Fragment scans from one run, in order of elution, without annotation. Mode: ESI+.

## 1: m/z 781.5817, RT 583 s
strong (>30%): 393.2948 413.2636
medium (5-30%): 117.0954 157.1222 175.1317 184.0755 233.1717 244.1645 337.0986 394.3024 407.3029 414.2715 421.3391 505.3296 621.4145 679.4598 778.5594 779.4588
weak (<5%): 87.0438 270.7028 291.2112 338.1016 389.2641 599.4457 778.5106 779.5540

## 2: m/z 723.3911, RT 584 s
strong (>30%): 723.3892
medium (5-30%): 333.0341 337.1017 413.2596 611.2685 667.3239 668.3329 721.4167
weak (<5%): 144.1089 149.0207 196.1425 279.0535 283.1682 301.1408 305.0397 339.2883 351.0584 389.1031 414.2677 424.2010 425.2702 479.2747 497.2862 521.2697 575.2870 593.3276 599.4200 600.4263 612.2728 665.3358 667.3977 669.3435 720.4882 721.4797 721.5198 721.5786

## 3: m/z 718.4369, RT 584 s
strong (>30%): 295.1532 323.1454 367.1341 423.2007
medium (5-30%): 177.1136 239.0944 255.0107 264.9945 267.0858 283.0063 292.9973 293.0603 311.0054 311.0430 311.0778 312.0095 312.0831 321.0524 324.1567 325.1967 329.0130 339.0670 349.1259 393.2894 395.2049 397.2238 424.2030 469.2104 497.2753 498.2757 525.2605 526.2696 599.3404 667.3307 715.5116 716.5344

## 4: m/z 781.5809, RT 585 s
strong (>30%): 117.0904 175.1352 233.1745 393.2955 413.2650 779.4527
medium (5-30%): 115.0742 135.1007 157.1214 184.0720 186.1209 215.1632 273.1832 291.2121 300.2389 302.7042 310.2340 349.2560 389.2506 390.2485 394.3012 407.2972 414.2641 447.2931 505.3340 506.3720 523.3798 556.4059 563.3688 621.4175 675.4988 679.4530 775.5363 779.5748 781.5693
weak (<5%): 371.2448

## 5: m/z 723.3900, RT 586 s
strong (>30%): 723.3922
medium (5-30%): 333.0355 337.1009 413.2594 667.3265 720.4787 721.4017 721.5031
weak (<5%): 95.0487 115.0362 140.1217 149.0577 157.0487 157.1255 176.0786 191.9964 207.0625 223.1465 227.1976 240.1031 276.0895 287.0258 305.0356 368.1368 397.3804 412.3810 414.2811 437.2795 445.1496 486.2924 593.2532 593.3337 609.4045 611.2611 623.3188 706.5069

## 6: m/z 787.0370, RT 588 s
strong (>30%): 186.1217 447.2901 787.0388
medium (5-30%): 117.0916 157.1021 175.1308 184.0810 197.1095 206.1377 215.1406 233.1726 244.1630 251.1805 273.1847 291.2141 302.2040 331.2083 389.2496 429.2817 445.2702 503.3157 505.3339 506.3397 563.3765 564.3864 619.4039 621.4200 622.4218 677.4453 679.4644 680.4606 737.5013 783.5919 784.0687 784.5630 785.0543

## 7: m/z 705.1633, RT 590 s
strong (>30%): 117.0905 157.1244 175.1307 184.0736 233.1727 297.0239 315.0308 365.1319 371.0980 427.1576 447.2896 448.2947 483.2269 505.3311 622.4167 679.4511
medium (5-30%): 166.1270 186.1237 215.1637 273.1945 291.2119 309.2200 389.2471 409.2699 429.2821 467.3005 467.8109 496.3320 563.3757 613.3566 614.3539 621.4163 687.4785 701.5014 702.5379 703.4751

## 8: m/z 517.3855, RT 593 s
strong (>30%): 261.1466
medium (5-30%): 233.1199 235.1301 261.1031 262.1493 515.3674 517.3787
weak (<5%): 145.0917 193.1208 249.1419 265.2714 297.2787 313.2500

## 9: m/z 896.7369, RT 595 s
strong (>30%): 283.2604
medium (5-30%): 89.0624 117.0906 133.0878 147.0425 184.0727 189.1120 191.1461 209.1935 218.9141 264.1772 284.2696 287.2310 322.1712 347.1175 366.1499 380.2357 414.3733 431.3164 437.0464 493.3567 507.3611 563.3942 565.4523 584.3337 585.4140 637.5060 641.3867 762.5385 826.5922 893.6796 894.4708 894.6439 896.7307
weak (<5%): 416.3590 438.0328

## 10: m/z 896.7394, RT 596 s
strong (>30%): 283.2609
medium (5-30%): 111.1175 133.0839 140.0737 147.0769 163.0691 165.1008 186.1306 205.1149 233.1695 260.0620 271.2010 284.2685 299.1535 315.2882 323.1086 371.2426 419.0251 437.0276 445.2980 447.2929 452.3302 495.3787 505.3391 577.3998 641.3635 642.4423 679.2923 773.9283 824.5148 893.5281 893.6039 893.6544 894.5642 894.6343 896.7280

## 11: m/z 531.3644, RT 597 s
strong (>30%): 107.0638 147.0408 167.1100 168.1081 175.1081 182.1180 191.1081 209.1182 212.2083 240.2619 529.3825
medium (5-30%): 107.1000 121.1162 124.0835 127.0334 137.0969 137.1285 145.1012 149.0486 161.1405 163.1125 181.1234 193.1196 197.1313 210.1142 211.1303 217.0982 312.2228 331.1848 349.2684 389.3067 393.2089 407.3197 462.2921 513.3245 529.3387

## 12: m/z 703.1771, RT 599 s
strong (>30%): 117.0903 157.1210 175.1342 233.1741 291.2114 371.0974 389.2458 447.2900 563.3791
medium (5-30%): 108.0844 115.0766 137.1034 184.0717 186.1235 206.1384 215.1564 234.1761 255.1531 297.0890 311.2977 331.2107 355.0723 367.2678 372.1028 380.7452 425.3085 429.0896 442.3293 483.3506 505.3355 599.4315 621.4158 622.4211 679.4633 701.4454 701.5082

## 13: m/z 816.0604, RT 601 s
strong (>30%): 813.5825 816.0643
medium (5-30%): 99.0792 115.0752 117.0935 157.1181 175.1320 186.1257 215.1465 215.1635 233.1717 244.1627 291.2178 302.2086 313.1937 337.1117 360.2484 389.2503 447.2915 505.3328 506.3331 561.3480 563.3754 564.3791 619.4015 621.4101 679.4644 680.4689 681.4743 737.4864 738.4969 795.5543 796.5401 812.5743 813.0785 814.0876

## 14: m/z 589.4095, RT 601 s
strong (>30%): 589.4128
medium (5-30%): 111.0822 135.1131 144.0882 161.1385 177.1303 189.1609 195.0979 195.1338 196.1154 199.1727 212.1331 233.0405 235.1295 237.0041 269.2479 275.1631 280.2216 283.2647 289.1713 291.2236 305.1673 307.1874 327.2475 331.1531 332.1472 333.1657 334.1747 335.2287 389.3279 393.2186 431.3176 528.3430 533.3964 535.3779 587.4142

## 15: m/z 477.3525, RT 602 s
strong (>30%): 477.3563
medium (5-30%): 109.0644 124.0820 133.1009 137.1054 139.1095 151.1442 186.1413 211.1536 269.1414
weak (<5%): 119.0816 136.1192 145.0893 167.0514 179.1101 187.1458 193.0861 195.0555 301.2032

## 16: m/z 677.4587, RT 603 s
strong (>30%): 365.1351 677.4616
medium (5-30%): 93.0682 136.1189 165.0879 167.1409 175.1360 184.1059 186.1266 208.1058 225.0999 237.1418 261.1147 275.1292 284.2695 307.2447 308.2730 311.2620 337.1010 338.1070 366.1291 418.2208 421.3382 465.3578 475.3476 479.3381 483.3755 489.3539 507.3321 511.3426 516.4079 673.5574 674.4832 674.5141 675.4631 675.5187

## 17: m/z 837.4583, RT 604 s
strong (>30%): 837.4615
medium (5-30%): 111.1330 146.1047 255.2317 259.1634 261.2123 293.2123 309.2758 310.2718 311.2940 312.2944 495.3348 506.3637 533.3804 770.5518 781.3789 782.4014 833.6862 834.4669 834.5894 835.4817 835.5306 835.5876 835.6577 835.7047
weak (<5%): 111.0807 141.0943 152.1154 226.9530 253.2198 455.2919 477.4285 545.4175 773.5396 833.5640 834.6659

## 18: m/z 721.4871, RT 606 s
strong (>30%): 721.4874
medium (5-30%): 151.0714 164.9266 195.1339 211.0933 283.2618 341.3086 361.2741 364.2559 397.2249 438.7917 447.2838 533.3817 718.5074 719.4566 719.5074
weak (<5%): 153.0839 167.1242 227.1211 228.1296 323.1211 345.2408 401.2478 426.2245 436.3098 443.2419 503.3239 520.4050 534.3664 636.4696 648.4826 661.4705 683.8325 690.9892 701.5072 702.4861

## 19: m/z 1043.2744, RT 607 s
strong (>30%): 99.0800 101.0962 157.1209 159.1344 175.1310 233.1741 244.1647 251.1846 261.7056 273.1863 291.2112 302.2079 425.3119 444.8408 563.3790 679.4545 737.4998 795.5466 1041.6940 1043.2703
medium (5-30%): 83.0868 117.0898 204.1548 328.7445 331.2176 349.2587 351.7400 407.3055 474.8626 523.3765 531.9020 616.4523 790.5798 795.5108 853.5891 970.6966

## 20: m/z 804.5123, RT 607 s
strong (>30%): 283.2609 341.0144 359.0217
medium (5-30%): 117.0926 123.1155 157.1192 175.1318 184.0741 233.1763 234.1780 269.0257 295.0040 309.2209 313.0203 325.0844 342.0222 365.1321 369.0807 387.2344 389.2473 397.0751 407.1295 415.0837 425.1424 447.2957 453.1327 471.1484 490.3901 503.3215 527.2151 528.2093 621.4362 683.3994 795.5403 801.5623 802.6093

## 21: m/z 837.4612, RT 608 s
strong (>30%): 837.4591
medium (5-30%): 309.2771 310.2813 781.3989 835.4789
weak (<5%): 133.0812 261.2242 273.2597 295.0013 309.1863 311.2980 337.1037 342.0172 365.1936 373.1728 389.2875 397.2213 403.3260 409.0644 429.3689 491.3721 506.3473 537.2847 538.2704 540.2681 578.3386 725.3499 782.3906 820.5589 833.4789 834.4587 834.5075 834.5911 834.7029 835.4029 835.6068

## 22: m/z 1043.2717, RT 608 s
strong (>30%): 157.1248 175.1327 233.1764 349.2586 447.2847 1043.2684
medium (5-30%): 87.0448 88.0509 101.0996 117.0971 133.0845 137.1075 159.1405 173.1203 215.1456 234.1767 290.7255 291.2204 293.2082 300.3734 302.2045 311.2192 331.2236 331.2439 367.2687 369.2478 424.8196 465.3412 505.3431 531.9299 621.4053 675.5181 853.5751 970.6694 1039.8011 1040.7529

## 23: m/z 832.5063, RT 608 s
strong (>30%): 309.2772 435.2022 537.2700 538.2716 639.3353
medium (5-30%): 108.0916 147.1177 209.1774 279.0782 304.9912 309.2007 310.2823 322.9969 335.1452 365.0050 365.1324 367.0246 369.0279 379.0663 401.2946 423.0894 425.0711 453.1359 481.2020 509.2000 509.2642 539.2640 548.4243 563.2905 583.2856 611.3523 640.3320 779.4197 829.5408 829.6042 830.6286

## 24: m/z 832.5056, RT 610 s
strong (>30%): 309.2741 537.2683 639.3339
medium (5-30%): 184.0724 279.0848 311.2922 323.0024 323.0628 335.1465 351.0061 351.0669 375.2585 377.0778 379.0741 379.1419 380.1286 408.1374 409.2234 410.2144 423.0813 425.0756 425.1432 435.2008 437.2177 453.1353 481.2057 509.1954 510.2734 538.2716 539.2738 611.3428 640.3400 668.3442 829.6360 830.5861 830.6400

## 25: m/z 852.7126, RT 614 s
strong (>30%): 283.2628 852.7051
medium (5-30%): 284.2660 356.0688 405.1844 415.3349 429.0853 536.4001 836.7008 849.5990 849.6823 850.4821 850.6523
weak (<5%): 121.1059 125.1306 127.1602 260.2371 283.2128 285.2631 335.1795 377.3188 565.4124 653.4714

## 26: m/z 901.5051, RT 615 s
strong (>30%): 901.5055
medium (5-30%): 85.1029 117.0886 283.2607 329.2102 635.3450 897.7287 899.5988 899.6827
weak (<5%): 175.1327 177.1087 203.1798 212.1889 215.1435 284.2654 306.2076 328.2859 461.3676 471.3477 474.3652 477.3635 553.3618 560.4029 564.3797 590.2928 617.5012 636.3448 825.4742 827.4681 869.5339 897.5922 897.6747 898.6111 898.6686 898.7633 899.9319

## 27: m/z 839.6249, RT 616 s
strong (>30%): 117.0904 157.1221 175.1303 186.1248 233.1753 291.2167 389.2534 679.4617 837.4659 837.5642
medium (5-30%): 101.0957 159.1353 204.1531 215.1426 244.1675 273.1866 302.2126 309.2273 331.2103 365.1339 366.1378 371.2406 407.2999 408.3023 447.2845 498.3645 505.3464 523.3911 563.3781 621.4166 735.4016 737.5003 795.5406 835.6964 836.6417 837.6968

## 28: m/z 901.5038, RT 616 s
strong (>30%): 901.5046
medium (5-30%): 199.1649 283.2563 284.2682 309.2833 323.2483 455.1956 554.3675 620.2539 635.3426 897.6707 898.6740 898.7067 899.5752 899.6678 899.7407 899.9579
weak (<5%): 133.1017 161.1311 201.1613 213.1472 216.1550 277.2103 337.1026 349.1623 351.2075 375.1743 376.9987 404.3671 496.3179 559.2459 610.4751 621.2687 737.4022 845.4685 897.7397

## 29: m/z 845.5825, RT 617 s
strong (>30%): 175.1320 389.2590 447.2874 505.3353 621.4195 842.1037 842.6043 843.1011 843.5903 845.5833
medium (5-30%): 117.0904 157.1246 159.1382 176.1402 177.1210 186.1210 206.1360 215.1453 233.1726 244.1607 251.1858 264.1813 273.1866 302.2043 309.2247 313.1960 429.2752 445.2767 563.3704 564.3758 677.4345 679.4750 737.5145 795.5430 841.5906 844.0768

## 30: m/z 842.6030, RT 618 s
strong (>30%): 99.0806 115.0762 117.0904 157.1210 175.1341 186.1230 215.1449 233.1740 244.1638 273.1862 291.2191 447.2945 465.3425 505.3318 563.3779 621.4144 679.4583 737.5034 840.6201 842.6002
medium (5-30%): 204.1523 262.1964 273.6945 302.2058 349.2517 389.2547 407.2931 425.3105 616.4660 622.4197 732.5541 795.5374 839.5558 839.6356 840.1339 840.6609

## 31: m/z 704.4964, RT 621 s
strong (>30%): 117.0903 175.1342 233.1753 365.1332 701.5073 702.4976
medium (5-30%): 90.9781 157.1206 184.0748 247.8298 251.1836 282.2216 291.2328 293.1935 311.2887 321.1763 355.0685 357.7754 377.3283 380.2416 389.2516 398.7711 407.2939 409.2664 439.2826 445.1245 467.3069 505.3319 525.3489 541.4203 553.3693 563.3602 622.4084 679.4583 685.5146 702.5671

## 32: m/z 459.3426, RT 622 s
strong (>30%): 459.3396
medium (5-30%): 137.0981 149.1252 204.1782 337.0962
weak (<5%): 203.1743 301.2139

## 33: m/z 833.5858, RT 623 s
strong (>30%): 117.0905 175.1334 233.1740 309.2773 337.1040 517.3837 518.3836 679.4617 833.5764
medium (5-30%): 115.0729 157.1271 159.1374 166.1269 186.1236 273.1880 291.2189 310.2274 349.2587 377.3224 389.2534 407.2973 425.3161 447.2903 465.3470 475.3773 505.3412 519.3990 563.3624 605.4465 668.5939 737.4949 829.6227 830.6456 831.5685 831.6088 831.6518

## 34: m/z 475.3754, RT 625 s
strong (>30%): 191.1037
medium (5-30%): 121.1008 171.1326 192.1075 255.2504 261.1017 363.1803 391.3186 418.3357 473.3003 473.3569
weak (<5%): 199.1510 337.0901

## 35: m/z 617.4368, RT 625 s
strong (>30%): 333.1635 617.4380
medium (5-30%): 334.1722 335.1768 615.4222 615.4879
weak (<5%): 107.0865 133.0836 135.1200 143.1148 147.1249 184.0943 187.1436 189.1182 195.1018 207.0938 207.1754 229.1192 249.1537 265.2509 269.2454 294.1814 309.2791 316.2010 317.2056 331.1807 335.2238 363.2823 386.2716 411.3530 423.3076 457.4184 505.8626 543.3912 566.3505 615.5918

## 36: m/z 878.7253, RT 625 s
strong (>30%): 309.2756
medium (5-30%): 108.0926 109.1026 117.0903 147.1149 157.1205 175.1314 191.1772 217.1512 226.9531 227.1522 273.1949 310.2829 311.2182 311.2878 353.3021 372.2603 409.2590 445.3061 447.2948 453.2801 462.4177 496.8347 505.3502 636.5293 679.4551 809.5931 844.0752 844.5806 845.0786 846.0731 853.5773 875.5178 875.5828 875.6392 878.7310

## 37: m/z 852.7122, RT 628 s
strong (>30%): 283.2628
medium (5-30%): 177.1140 225.1413 284.2631 306.2482 311.2968 848.5975 850.6562 852.7192
weak (<5%): 113.1352 189.1027 807.9992 849.6093 849.6813

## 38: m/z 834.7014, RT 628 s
strong (>30%): 309.2783
medium (5-30%): 115.0771 117.0926 133.0796 135.1177 157.1209 175.1337 183.2097 216.9158 233.1781 262.1981 309.2244 310.2816 311.2899 447.2827 503.3067 505.3354 523.3891 621.4154 830.5600 830.6255 831.0562 831.6241 832.6111 834.7090
weak (<5%): 105.0349 134.0793 151.1158 184.0691 269.1796 301.1378 310.3244 315.2806 411.1225 558.4341 599.4449

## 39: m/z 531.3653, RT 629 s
strong (>30%): 531.3624
medium (5-30%): 105.0751 110.0726 116.1042 125.0954 139.0342 145.1047 161.0922 177.1225 185.1499 195.0784 197.1089 205.0797 225.1058 227.1994 235.1351 241.2650 247.1311 261.1438 264.2798 275.1609 311.2645 359.2589 375.2917 377.3296 443.3594 465.3833 487.3622 513.4211 529.3055 529.3700

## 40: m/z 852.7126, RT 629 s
strong (>30%): 283.2613
medium (5-30%): 109.1033 146.1015 197.1519 227.2352 271.2150 284.2664 368.2360 415.3450 849.5718 849.6873 852.7072
weak (<5%): 123.0793 123.1204 183.0957 184.0716 209.1847 293.2500 305.2397 437.3038 446.4377 463.3765 478.4085 489.3512 522.3840 545.3624 670.5995 679.4321 781.5362 808.0098 848.6577 848.6962

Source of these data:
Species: Homo sapiens
Mass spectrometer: maXis
Study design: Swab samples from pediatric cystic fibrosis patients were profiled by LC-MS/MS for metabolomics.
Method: maXis LC-MS/MS
Clinical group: pediatric cystic fibrosis
Dataset: Pediatric CF samples
